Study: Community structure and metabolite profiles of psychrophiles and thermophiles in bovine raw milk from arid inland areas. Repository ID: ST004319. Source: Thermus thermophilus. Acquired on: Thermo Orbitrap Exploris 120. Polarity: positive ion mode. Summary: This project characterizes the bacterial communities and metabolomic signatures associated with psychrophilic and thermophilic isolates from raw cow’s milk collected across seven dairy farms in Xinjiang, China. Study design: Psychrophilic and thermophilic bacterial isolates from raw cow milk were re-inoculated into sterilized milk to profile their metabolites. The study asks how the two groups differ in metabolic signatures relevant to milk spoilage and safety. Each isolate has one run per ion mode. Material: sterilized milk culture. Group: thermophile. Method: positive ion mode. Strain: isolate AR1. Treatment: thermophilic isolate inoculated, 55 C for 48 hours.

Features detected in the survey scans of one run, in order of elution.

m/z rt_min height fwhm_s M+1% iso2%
220.9348 0.72 6.9e4 3 - -
872.8330 0.72 6.8e4 1 - -
312.0824 0.72 6.8e4 3 - -
444.8650 0.72 6.2e4 2 - -
244.0948 0.72 5.9e4 3 - -
376.8779 0.72 5.9e4 2 - -
492.8840 0.72 5.6e4 2 - -
168.9197 0.72 5.6e4 3 - -
916.7826 0.72 5.3e4 2 - -
321.8973 0.72 5.1e4 3 - -
249.9154 0.72 5.1e4 3 - -
560.8721 0.72 5.0e4 2 - -
345.8979 0.72 4.7e4 2 - -
343.8797 0.72 4.5e4 2 - -
164.9302 0.72 4.0e4 2 - -
213.1100 0.72 4.0e4 3 - -
693.7721 0.72 3.9e4 2 - -
314.0981 0.72 3.8e4 1 - -
466.8197 0.72 3.8e4 3 - -
696.8463 0.72 3.8e4 2 - -
375.8811 0.72 3.7e4 2 - -
838.8393 0.72 4.0e5 2 16 -
440.8697 0.72 3.9e5 2 9 41
281.9049 0.72 3.8e5 3 - -
906.8268 0.72 3.6e5 2 14 -
349.8924 0.72 3.1e5 3 8 -
185.1150 0.72 2.6e5 5 10 -
508.8570 0.72 2.5e5 2 12 41
417.8799 0.72 2.3e5 2 - -
184.8891 0.72 2.3e5 2 - -
974.8152 0.72 2.1e5 2 16 -
361.8901 0.72 1.9e5 2 - -
479.8543 0.72 1.9e5 2 - -
576.8447 0.72 1.9e5 2 - -
411.8668 0.72 1.8e5 2 - -
582.8632 0.72 1.8e5 2 - -
236.9072 0.72 1.8e5 3 - -
389.8851 0.72 1.7e5 2 - -
644.8321 0.72 1.6e5 2 13 44
621.8426 0.72 1.6e5 2 - -
